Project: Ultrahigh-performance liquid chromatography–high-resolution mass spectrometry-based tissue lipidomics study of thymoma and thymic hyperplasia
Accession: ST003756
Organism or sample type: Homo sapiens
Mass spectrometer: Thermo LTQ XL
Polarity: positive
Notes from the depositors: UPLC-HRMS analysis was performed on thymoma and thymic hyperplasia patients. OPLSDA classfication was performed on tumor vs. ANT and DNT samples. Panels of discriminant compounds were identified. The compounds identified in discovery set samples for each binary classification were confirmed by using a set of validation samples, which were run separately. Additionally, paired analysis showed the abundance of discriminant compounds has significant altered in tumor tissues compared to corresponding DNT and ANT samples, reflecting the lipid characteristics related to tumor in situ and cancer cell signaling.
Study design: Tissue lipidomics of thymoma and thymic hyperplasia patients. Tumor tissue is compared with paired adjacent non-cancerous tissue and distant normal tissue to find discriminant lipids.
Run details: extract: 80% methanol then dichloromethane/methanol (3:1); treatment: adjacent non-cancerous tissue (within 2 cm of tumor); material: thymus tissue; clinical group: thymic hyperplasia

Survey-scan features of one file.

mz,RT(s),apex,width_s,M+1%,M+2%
760.452,495,3.6e4,12,61,-
760.708,495,3.3e4,16,49,-
770.622,495,3.1e4,26,74,-
200.159,495,2.5e4,4,-,-
760.354,495,1.6e4,14,137,-
761.709,495,1.6e4,14,-,-
891.658,495,1.4e4,14,-,-
761.755,495,1.1e4,7,-,-
190.650,495,7.0e3,13,-,-
768.552,496,5.1e4,14,51,-
760.483,496,5.1e4,7,45,-
761.514,496,4.0e4,14,-,-
761.683,496,2.6e4,5,-,-
760.410,496,2.1e4,14,128,-
760.814,496,2.0e4,14,-,-
760.310,496,2.0e4,7,86,-
760.776,496,1.8e4,4,70,-
761.697,496,1.5e4,13,-,-
726.583,496,1.2e4,7,-,-
1143.924,496,1.1e4,25,-,-
760.255,496,9.9e3,12,-,-
760.800,496,2.3e4,6,-,-
730.539,496,2.3e4,12,-,-
761.498,496,2.2e4,11,-,-
760.337,496,2.1e4,9,91,-
760.380,496,1.9e4,12,173,-
729.555,496,1.8e4,22,-,-
565.538,496,1.8e4,13,-,-
726.525,496,1.4e4,16,-,-
760.978,496,1.4e4,8,147,-
760.865,496,1.4e4,13,76,-
760.995,496,1.3e4,11,70,-
618.267,496,1.1e4,15,-,-
760.250,496,1.1e4,4,-,-
198.221,496,7.4e3,4,-,-
761.534,497,4.8e4,15,-,-
198.303,497,4.0e4,4,-,-
190.400,497,2.2e4,19,-,-
760.370,497,2.0e4,17,214,-
763.027,497,1.7e4,14,54,-
760.328,497,1.6e4,12,120,-
190.274,497,1.6e4,11,-,-
760.889,497,1.5e4,8,79,-
760.957,497,1.5e4,12,117,-
760.930,497,1.3e4,7,101,-
760.947,497,1.1e4,8,145,-
760.873,497,1.0e4,11,-,-
766.715,497,9.2e3,12,-,-
760.892,498,2.1e4,11,73,-
724.547,498,1.5e4,17,-,-
760.986,498,1.5e4,7,71,-
760.288,498,1.4e4,16,-,-
732.631,498,1.4e4,20,-,-
706.575,498,1.2e4,21,62,-
779.559,498,1.1e4,10,82,-
760.921,498,1.1e4,13,111,-
241.512,498,1.0e4,17,-,-
771.572,498,7.0e3,7,148,-
760.671,499,4.8e4,17,53,-
798.540,499,2.9e4,16,-,-
735.547,499,2.1e4,13,-,-
890.655,499,2.0e4,14,-,-
736.601,499,1.8e4,17,-,-
760.318,499,1.6e4,12,66,-
761.169,499,9.7e3,4,-,-
169.021,499,7.4e3,7,-,-
190.149,500,4.7e4,19,-,-
760.496,500,4.7e4,8,49,-
564.534,500,3.9e4,13,-,-
761.449,500,1.7e4,10,-,-
876.551,500,1.7e4,16,-,-
760.902,500,1.4e4,15,111,-
810.433,500,1.3e4,9,-,-
168.909,500,7.1e3,7,-,-
760.689,501,6.2e4,11,45,-
811.631,501,5.8e4,13,21,-
764.595,501,4.7e4,16,-,-
966.038,501,1.7e4,17,-,-
760.846,501,1.5e4,6,63,-
196.252,501,1.3e4,11,-,-
797.085,501,9.7e3,15,-,-
747.601,501,9.6e3,6,-,-
399.770,501,9.0e3,16,-,-
761.637,502,5.1e4,8,-,-
198.296,502,4.6e4,4,-,-
811.561,502,3.9e4,7,33,-
760.456,502,2.7e4,10,-,-
799.543,502,2.0e4,9,-,-
844.536,502,1.4e4,19,-,-
804.568,502,1.0e4,11,-,-
283.548,502,7.8e3,10,-,-
760.678,503,3.7e4,6,76,-
200.161,503,3.5e4,16,-,-
794.569,503,3.2e4,12,54,-
848.555,503,2.6e4,12,40,-
800.636,503,1.8e4,26,-,-
760.390,503,1.6e4,20,198,-
187.126,503,1.6e4,12,-,-
761.412,503,1.4e4,10,-,-
1144.930,503,1.3e4,13,-,-
